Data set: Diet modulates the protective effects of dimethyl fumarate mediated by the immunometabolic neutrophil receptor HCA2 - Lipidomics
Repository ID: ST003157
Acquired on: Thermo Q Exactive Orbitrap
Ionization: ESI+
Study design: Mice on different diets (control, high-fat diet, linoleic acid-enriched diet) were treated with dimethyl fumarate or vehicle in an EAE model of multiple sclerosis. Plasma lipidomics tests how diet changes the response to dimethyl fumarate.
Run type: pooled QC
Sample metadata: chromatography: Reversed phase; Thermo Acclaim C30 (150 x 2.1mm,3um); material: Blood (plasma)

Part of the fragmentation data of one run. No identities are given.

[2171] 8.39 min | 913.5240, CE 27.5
strong (>30%): 91.954 645.488 91.948 417.471 201.039

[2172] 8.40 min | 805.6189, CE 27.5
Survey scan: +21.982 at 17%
strong (>30%): 184.074
medium (5-30%): 91.951
weak (<5%): 86.097 125.000 146.982

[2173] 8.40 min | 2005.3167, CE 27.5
strong (>30%): 645.485 184.074 828.555 769.476
medium (5-30%): 646.490 666.494 829.575 356.390 1305.840 439.094 422.407 146.982 361.064 236.051 247.296 171.018 170.495 138.071

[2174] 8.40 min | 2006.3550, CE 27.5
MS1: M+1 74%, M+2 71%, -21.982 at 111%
strong (>30%): 645.487 769.484 184.073
medium (5-30%): 646.494 828.558 146.982 542.494 725.560 1362.132 666.491 623.504 985.406 829.561 684.482 208.682 343.032 319.776 144.863

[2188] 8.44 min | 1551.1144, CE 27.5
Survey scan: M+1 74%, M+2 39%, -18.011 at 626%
strong (>30%): 184.074
weak (<5%): 839.134 649.663 1258.887 185.077 457.509 306.178 250.119 234.143 184.340 176.829 177.356 171.951 125.093 112.665 109.063

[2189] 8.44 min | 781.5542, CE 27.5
strong (>30%): 184.074
medium (5-30%): 212.105 185.077
weak (<5%): 86.097 91.952 125.000 60.081 239.858 104.107

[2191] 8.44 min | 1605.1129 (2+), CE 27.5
strong (>30%): 645.493 2846.338 828.550 1776.237 1198.328 1509.254 770.490 625.297 1133.237 765.751 769.485 458.764 312.258 414.686
medium (5-30%): 295.102 228.845

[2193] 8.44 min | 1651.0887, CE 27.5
strong (>30%): 645.487 184.073 542.494 769.482 1635.394 785.458 828.549
medium (5-30%): 1043.435 146.982 426.858 873.646 397.260 344.195 162.956 296.852 296.806 167.357 113.642

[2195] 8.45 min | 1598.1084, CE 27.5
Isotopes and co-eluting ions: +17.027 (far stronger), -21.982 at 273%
strong (>30%): 645.484 184.074 542.493 646.492 146.982
medium (5-30%): 666.489 609.485 543.491 789.612 671.502 769.492 944.402 1413.215 499.369 817.856 229.864 248.336 155.005

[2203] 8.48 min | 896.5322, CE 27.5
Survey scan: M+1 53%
strong (>30%): 645.487 146.982 769.477
medium (5-30%): 86.097 91.954 828.556 623.502 91.948
weak (<5%): 513.234 213.877 386.181 65.970 69.071

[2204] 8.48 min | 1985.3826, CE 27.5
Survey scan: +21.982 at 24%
strong (>30%): 645.486 184.074 542.494 769.475 828.557 666.484
medium (5-30%): 646.492 725.565 146.981 1786.455 1480.906 198.089 1022.582 852.719 533.904 525.150 412.611 238.556

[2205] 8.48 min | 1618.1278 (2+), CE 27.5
strong (>30%): 645.487 828.555 769.481 646.489 666.485 542.495 829.552 770.486
medium (5-30%): 725.562 667.493 543.498 726.570 647.499 1831.421 777.908 911.912 771.487 483.712

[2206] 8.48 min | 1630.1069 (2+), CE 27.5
strong (>30%): 645.490 666.489 769.485 542.493 828.552 671.508 725.563 854.578
medium (5-30%): 646.494 2271.988 2851.749 2302.264 2348.851 770.486 829.563 804.097 751.129 324.499

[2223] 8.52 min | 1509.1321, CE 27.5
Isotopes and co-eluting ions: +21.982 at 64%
strong (>30%): 184.074
weak (<5%): 125.000 806.568 198.089 104.107

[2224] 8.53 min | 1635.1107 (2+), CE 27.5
strong (>30%): 645.487 646.490 769.480 828.553 770.483 829.557
medium (5-30%): 623.506 624.509
weak (<5%): 513.238 1635.113 647.495 441.242 771.488 830.559 770.627 820.593 701.558 478.333

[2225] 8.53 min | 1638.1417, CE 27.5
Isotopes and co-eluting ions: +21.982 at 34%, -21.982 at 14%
strong (>30%): 184.074
weak (<5%): 125.000 832.587 806.572 646.491 198.090 647.494 645.488 146.982

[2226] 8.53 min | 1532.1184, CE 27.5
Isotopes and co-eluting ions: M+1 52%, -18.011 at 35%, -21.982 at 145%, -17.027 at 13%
strong (>30%): 542.492 666.485 645.487 543.496 667.488 646.491 146.982
medium (5-30%): 725.560 769.481 726.565 770.484 828.553 829.557 623.501 198.090
weak (<5%): 1376.127 513.242 542.579

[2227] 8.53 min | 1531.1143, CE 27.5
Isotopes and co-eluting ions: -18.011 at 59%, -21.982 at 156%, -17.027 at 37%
strong (>30%): 542.492 666.485 645.487
medium (5-30%): 769.481 725.560 146.982 828.551 198.089 623.502
weak (<5%): 542.408 184.074 542.581 502.497 684.463 1314.840 666.586 191.319 520.510

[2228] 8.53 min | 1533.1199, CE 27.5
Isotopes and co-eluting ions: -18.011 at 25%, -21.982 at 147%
strong (>30%): 542.493 666.486 543.495 667.489 146.982 645.487 646.490
medium (5-30%): 770.482 769.483 647.497 725.562 184.074 544.497 726.561 668.492 828.547 771.480 830.559

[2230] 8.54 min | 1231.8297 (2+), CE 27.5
strong (>30%): 645.487 769.479 646.490 828.555
medium (5-30%): 770.485 829.554 623.506
weak (<5%): 513.240 701.560 624.508 1576.757 647.499 2150.960 1657.883 852.069 1298.308 810.549 532.043

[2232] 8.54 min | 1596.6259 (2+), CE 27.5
strong (>30%): 645.487 666.488 828.551 542.492 769.474 671.502 646.485 725.559 854.574 667.488
medium (5-30%): 829.558 672.508 795.503 770.486 543.496 623.511 855.573 726.572

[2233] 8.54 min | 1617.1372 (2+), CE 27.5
strong (>30%): 645.488 666.484 828.555 769.478 542.493 725.556 829.569 646.491
medium (5-30%): 671.503 701.559 795.911 1807.846 1126.217 613.225 388.956 523.319 271.553 340.546

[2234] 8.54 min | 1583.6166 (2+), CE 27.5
strong (>30%): 645.487 666.484 828.552 769.479 542.493 646.491 725.559 829.561
medium (5-30%): 770.479 667.490 543.499 623.508 726.563 701.554 2575.185 2691.985 3017.555 901.383

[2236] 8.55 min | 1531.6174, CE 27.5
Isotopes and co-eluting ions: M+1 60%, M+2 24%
strong (>30%): 542.492 666.486 645.487
medium (5-30%): 146.982 725.559 769.479 828.552 543.495 667.491 646.489
weak (<5%): 198.090 623.500 701.563 507.836 770.489 184.074 520.509 542.406

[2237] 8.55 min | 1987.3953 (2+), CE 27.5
strong (>30%): 645.487 828.555 769.479 646.488 542.490 666.484
medium (5-30%): 770.487 829.560 701.563 726.560 1781.186 667.494 671.506 3881.975 760.634 543.497 830.570 2076.064

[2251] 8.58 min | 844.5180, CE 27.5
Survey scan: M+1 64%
strong (>30%): 162.956 86.097 91.950
medium (5-30%): 184.074 785.442 537.410 65.987

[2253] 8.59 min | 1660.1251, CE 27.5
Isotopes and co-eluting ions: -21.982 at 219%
strong (>30%): 671.503 645.487 672.506 646.490 146.982 769.476
medium (5-30%): 795.496 854.570 828.556 796.497 829.559 770.485 855.575 649.526 623.505 198.089 645.590
weak (<5%): 624.508

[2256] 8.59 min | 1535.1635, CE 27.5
strong (>30%): 184.074
medium (5-30%): 146.982 645.488 646.492 769.475 545.454
weak (<5%): 125.000 198.089 701.556 670.442 828.556 546.457 523.473 542.489 543.498 728.523 770.473 577.561

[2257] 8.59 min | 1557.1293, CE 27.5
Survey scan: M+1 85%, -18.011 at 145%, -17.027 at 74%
strong (>30%): 542.492 666.487 671.504 725.561
medium (5-30%): 795.496 146.982 184.073 577.563 701.560 854.571 645.488 727.136 198.089 380.058 200.585 179.730
weak (<5%): 133.460 122.949

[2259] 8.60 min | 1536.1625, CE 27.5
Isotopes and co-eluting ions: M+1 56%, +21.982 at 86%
strong (>30%): 184.074
medium (5-30%): 146.982 185.078
weak (<5%): 646.487 125.000 645.483 1259.281 708.791 647.494 589.075 198.090 575.100 313.188 921.050 136.646

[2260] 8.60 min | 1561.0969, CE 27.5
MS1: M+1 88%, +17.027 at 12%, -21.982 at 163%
strong (>30%): 184.074 146.982 671.505 645.488
medium (5-30%): 646.493 672.505 571.474 770.488 695.465 769.479 577.566 523.479 754.538 545.457 198.089 1180.204 1079.934 691.882

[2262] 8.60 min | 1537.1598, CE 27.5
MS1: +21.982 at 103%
strong (>30%): 184.074
medium (5-30%): 146.982
weak (<5%): 185.078 125.001 646.486 621.486 1155.782 166.301 730.527 579.652 226.984 515.802

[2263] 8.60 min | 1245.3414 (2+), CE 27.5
strong (>30%): 645.489 671.504 646.491 769.484 828.556 672.508
medium (5-30%): 770.487 854.574 795.496 701.560 577.568 829.557 855.574 796.500 760.642 702.562 1792.399 647.500

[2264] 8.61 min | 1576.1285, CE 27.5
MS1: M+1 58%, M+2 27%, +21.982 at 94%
strong (>30%): 184.074 577.568
medium (5-30%): 701.549 645.483 146.982 435.689 383.787 272.035 188.463 125.273 108.868

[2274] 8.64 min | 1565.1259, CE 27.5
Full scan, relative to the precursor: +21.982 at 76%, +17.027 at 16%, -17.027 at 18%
strong (>30%): 184.074
medium (5-30%): 185.077 577.566
weak (<5%): 146.982 645.488 701.559 576.559 732.560 198.090 578.566 125.000 700.552 1108.993 760.634 184.098 220.879 304.835 266.595

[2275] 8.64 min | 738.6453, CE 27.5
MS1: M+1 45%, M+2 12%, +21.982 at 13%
strong (>30%): 184.074
weak (<5%): 86.097 104.107 125.000

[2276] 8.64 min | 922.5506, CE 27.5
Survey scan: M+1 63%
strong (>30%): 671.502 146.982 91.950
medium (5-30%): 86.097 795.497 854.563 649.519 309.278 167.866 154.944 156.177 326.241
weak (<5%): 250.270

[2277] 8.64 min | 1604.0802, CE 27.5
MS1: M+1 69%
strong (>30%): 184.074
medium (5-30%): 577.567 146.982 932.024 645.488 509.431 640.198 235.248 324.742 208.631 174.796 170.558
weak (<5%): 171.981

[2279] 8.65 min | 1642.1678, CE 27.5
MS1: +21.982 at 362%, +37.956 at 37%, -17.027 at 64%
strong (>30%): 184.074
medium (5-30%): 185.077 577.562 765.721 769.481 146.982 346.962 927.935 352.255 516.481 349.171 401.739 192.847 137.144

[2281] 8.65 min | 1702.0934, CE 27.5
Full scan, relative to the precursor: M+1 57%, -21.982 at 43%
strong (>30%): 645.488 1103.581 423.244 484.689 971.045
medium (5-30%): 404.072 146.982 237.288 216.571 195.018 144.415 204.641 141.792 135.057 118.861

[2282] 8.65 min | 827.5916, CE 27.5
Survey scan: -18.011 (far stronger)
strong (>30%): 184.074
medium (5-30%): 185.078 644.536 91.953 86.097 146.982 576.558
weak (<5%): 645.487 779.253 545.608 295.102 191.071 121.028 71.939

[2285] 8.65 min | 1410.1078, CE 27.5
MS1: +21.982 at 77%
strong (>30%): 184.074
medium (5-30%): 1267.037 614.780 144.819

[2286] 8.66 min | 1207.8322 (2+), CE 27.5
strong (>30%): 671.504 645.485 795.496 701.559 577.566 754.540 672.510 695.465 854.570 769.476
medium (5-30%): 571.470 665.405 1136.999 1475.881 669.091 311.208 337.166 391.313

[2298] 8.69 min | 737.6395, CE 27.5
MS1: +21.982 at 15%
strong (>30%): 184.074
weak (<5%): 86.097 125.000

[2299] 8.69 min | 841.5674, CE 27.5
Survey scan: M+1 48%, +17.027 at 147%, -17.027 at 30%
strong (>30%): 91.953 720.355 554.700 223.836

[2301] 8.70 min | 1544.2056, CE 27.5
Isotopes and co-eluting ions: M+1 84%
strong (>30%): 184.074
medium (5-30%): 577.566 578.570 146.982 701.557
weak (<5%): 1419.218 500.605 391.438 125.000 671.080 195.240 218.018 179.228 165.848 144.076 139.392 130.715

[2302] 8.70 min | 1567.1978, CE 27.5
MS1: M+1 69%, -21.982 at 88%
strong (>30%): 184.074 577.565 701.558
medium (5-30%): 645.486 702.564 578.568 646.495 185.077 146.982 760.630 769.480 761.626 829.561 283.918 307.752
weak (<5%): 275.589 183.200

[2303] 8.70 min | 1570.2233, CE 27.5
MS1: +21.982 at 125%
strong (>30%): 184.074
medium (5-30%): 146.982 577.568 185.078 792.512 701.556 571.482 901.304 464.891
weak (<5%): 477.211 302.393 500.209 509.450 373.474 236.946 500.559 215.442 204.948

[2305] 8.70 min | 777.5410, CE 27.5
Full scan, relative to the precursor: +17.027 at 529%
strong (>30%): 184.074 207.999
medium (5-30%): 91.954 91.948 185.077 120.966 162.957 86.097 110.021 752.960 635.252 754.812 394.246

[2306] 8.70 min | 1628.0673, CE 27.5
strong (>30%): 571.473 645.487 146.982 577.561 621.483 701.559 184.074 754.547 974.758 778.489 611.096
medium (5-30%): 229.940 126.673

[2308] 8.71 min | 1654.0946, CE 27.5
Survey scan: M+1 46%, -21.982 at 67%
strong (>30%): 695.467 146.982 878.933 784.952 661.929 812.247 831.759 304.814 233.885 356.168 288.321 193.633 181.507 139.475

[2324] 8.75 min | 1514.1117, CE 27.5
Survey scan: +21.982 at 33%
strong (>30%): 184.074
weak (<5%): 125.000 732.556 782.575 198.090

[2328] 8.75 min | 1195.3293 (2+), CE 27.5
strong (>30%): 621.487 745.480 804.554
medium (5-30%): 622.491 805.558 746.481 599.504 313.275
weak (<5%): 489.240 804.404 600.508 622.588 198.089 1025.858 778.796 728.999 671.507 441.238

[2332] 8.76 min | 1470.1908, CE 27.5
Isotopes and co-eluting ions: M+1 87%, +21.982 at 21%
strong (>30%): 184.074
weak (<5%): 574.586 755.111 731.032 1323.120

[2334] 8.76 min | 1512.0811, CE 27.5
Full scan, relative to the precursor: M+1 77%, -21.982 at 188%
strong (>30%): 184.074
medium (5-30%): 146.982
weak (<5%): 621.483 185.077 394.503 1054.546 128.606 796.170 893.218 366.485 296.005 128.716 313.623

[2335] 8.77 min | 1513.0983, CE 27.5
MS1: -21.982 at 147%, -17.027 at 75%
strong (>30%): 184.074
weak (<5%): 125.000 146.983 185.077 571.473 198.090 346.910 141.209 488.622 108.422 162.469 370.351 605.198 115.904 655.362 526.651 375.631

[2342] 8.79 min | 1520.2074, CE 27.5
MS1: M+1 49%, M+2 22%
strong (>30%): 184.074
weak (<5%): 125.001 120.679 896.336 1374.219 314.510 117.478 144.963 109.494 149.678

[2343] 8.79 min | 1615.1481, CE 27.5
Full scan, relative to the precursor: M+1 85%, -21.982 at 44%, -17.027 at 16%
strong (>30%): 184.074
weak (<5%): 185.077 125.000 198.089 184.098 1528.300 1148.144 832.599 1441.063 448.700 298.073

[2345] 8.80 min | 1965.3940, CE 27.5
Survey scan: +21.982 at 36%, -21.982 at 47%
strong (>30%): 621.488 184.074 745.479 804.550
medium (5-30%): 146.982 622.489 597.488 805.560 746.483 721.481 198.090 780.554 571.473 313.274 734.809 1172.339 599.504 779.106

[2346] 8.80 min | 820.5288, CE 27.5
strong (>30%): 184.074
medium (5-30%): 162.956 86.097 91.950
weak (<5%): 761.453 125.001 132.835 655.239 437.936 214.876 207.048

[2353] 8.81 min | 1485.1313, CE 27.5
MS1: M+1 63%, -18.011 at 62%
strong (>30%): 184.074
medium (5-30%): 693.835 571.553 116.392
weak (<5%): 229.528 165.766

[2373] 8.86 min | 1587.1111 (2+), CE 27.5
strong (>30%): 621.487 804.554 745.480 622.490 805.557 746.483
medium (5-30%): 599.505
weak (<5%): 313.274 600.509 623.495 489.239 806.557 1587.122 441.239 490.241 747.482 478.329

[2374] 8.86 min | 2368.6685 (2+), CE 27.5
strong (>30%): 804.554 621.487 745.480
medium (5-30%): 805.557 622.490 746.484 1586.111 599.505
weak (<5%): 1587.110 796.597 489.238 806.561 600.517 782.571 1588.114 747.487 478.332 988.507

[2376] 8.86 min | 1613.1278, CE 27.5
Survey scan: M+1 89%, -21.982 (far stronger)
strong (>30%): 621.486 647.503 622.487 146.982 648.508 745.480 184.074
medium (5-30%): 771.500 805.567 746.486 830.583 647.400 772.508 831.580 1340.042 900.193 390.693 489.239

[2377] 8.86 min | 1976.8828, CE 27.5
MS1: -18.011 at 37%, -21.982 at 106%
strong (>30%): 621.488 804.553 745.480
medium (5-30%): 184.074 146.982 599.510 198.090 622.494 526.328 313.276
weak (<5%): 746.478 478.334 527.330 805.568 596.489 561.931 430.079 281.427

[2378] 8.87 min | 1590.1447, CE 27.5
strong (>30%): 184.074
weak (<5%): 125.000 782.570 808.587 198.089

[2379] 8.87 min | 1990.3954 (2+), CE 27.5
strong (>30%): 621.487 804.554 745.480
medium (5-30%): 647.502 830.570 805.560 622.492 746.487 771.494 599.509
weak (<5%): 621.586 831.573 745.605 796.590 489.245 1221.208 645.502 897.767

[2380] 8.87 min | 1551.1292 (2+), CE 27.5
strong (>30%): 621.485 804.554 745.483 809.586 805.563 754.538 808.582 746.473 782.573 622.493
medium (5-30%): 2118.697 519.662 255.302 526.330 569.217 222.788

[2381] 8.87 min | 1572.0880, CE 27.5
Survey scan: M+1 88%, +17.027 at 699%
strong (>30%): 184.074
medium (5-30%): 647.503 771.496
weak (<5%): 125.000 779.727 905.579 433.680 195.483 146.982 171.051 126.512

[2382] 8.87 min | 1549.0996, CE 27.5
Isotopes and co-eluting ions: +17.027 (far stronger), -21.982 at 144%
strong (>30%): 184.074
medium (5-30%): 185.077 621.490 622.494
weak (<5%): 1345.159 1068.131 745.466 505.737 146.982 610.222 635.172 348.601 334.651 124.999 163.307 149.211

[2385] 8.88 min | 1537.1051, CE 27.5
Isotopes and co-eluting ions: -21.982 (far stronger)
strong (>30%): 184.074 146.983 621.487
medium (5-30%): 622.490 805.544 1306.514 126.552 686.525 170.502 198.089 301.699 334.343 150.029

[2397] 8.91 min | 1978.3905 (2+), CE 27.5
strong (>30%): 621.487 804.554 745.480 805.557 622.491
medium (5-30%): 746.484 806.554 599.506
weak (<5%): 647.506 623.496 1586.125 313.276 489.241 1587.117 796.594 771.501 747.491 830.570

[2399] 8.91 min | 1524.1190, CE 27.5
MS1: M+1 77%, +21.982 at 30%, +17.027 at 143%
strong (>30%): 184.074
weak (<5%): 125.000 782.574

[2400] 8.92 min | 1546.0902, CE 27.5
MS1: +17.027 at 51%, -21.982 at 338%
strong (>30%): 184.074 621.487 745.480
medium (5-30%): 804.555 146.982 599.509
weak (<5%): 507.742 622.493 782.577 489.244 507.817 1207.010 313.274 647.261 436.003 224.561 271.089 280.110
